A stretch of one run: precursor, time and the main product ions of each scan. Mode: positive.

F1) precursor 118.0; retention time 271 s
72.9 100
55.9 73
118.0 72
58.0 69
71.9 40
57.9 26
59.9 21
59.0 19
89.9 15
76.9 8
72.0 6
61.9 5
55.0 5
98.9 3

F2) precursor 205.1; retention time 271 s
100.9 100
55.9 86
72.9 39
77.0 27
149.0 19
56.9 17
53.0 17
56.9 12
55.0 11

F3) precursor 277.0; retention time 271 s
72.9 100
128.8 100

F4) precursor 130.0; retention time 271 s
55.9 100
84.0 88
60.9 75
56.0 71
77.0 34
61.0 30

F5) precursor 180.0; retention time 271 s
121.0 100
77.0 80
55.9 68
91.0 58

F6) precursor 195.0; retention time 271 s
195.0 100
138.0 64
163.0 20
83.0 19
195.0 18
55.9 14
132.8 11
53.0 9
77.0 8
68.0 8
131.0 7
56.0 7
110.0 3
81.0 3

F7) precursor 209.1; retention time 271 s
132.8 100
190.8 70
149.8 28
167.8 23
209.0 19
177.8 15
72.9 14
71.9 11

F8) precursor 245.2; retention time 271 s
55.9 100
120.0 49

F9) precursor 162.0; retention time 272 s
57.9 100
98.9 44
71.9 25
58.9 22
55.9 22
91.0 19
72.9 17
55.9 7

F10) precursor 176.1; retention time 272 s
55.9 100
72.9 39
56.9 34
73.0 18
117.9 17
72.9 9

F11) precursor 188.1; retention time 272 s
106.0 100
101.9 98
98.9 97
93.0 94
77.0 85
146.8 59
56.9 55
143.0 29
72.9 21
55.9 18

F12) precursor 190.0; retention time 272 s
107.9 100
72.9 82
56.0 72
190.0 44
59.0 37
67.0 26

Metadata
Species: Homo sapiens
Mass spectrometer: ABI Sciex 5600 TripleTOF
Run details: time: 4 weeks on diet; material: serum; method: reversed phase C18 UPLC, ABI Sciex 5600 TripleTOF; treatment: standardized isocaloric diet; diluted factor: 2.5; chromatography: Reversed phase; ACQUITY UPLC BEH C18 (100 x 2.1mm,1.7um)
Project: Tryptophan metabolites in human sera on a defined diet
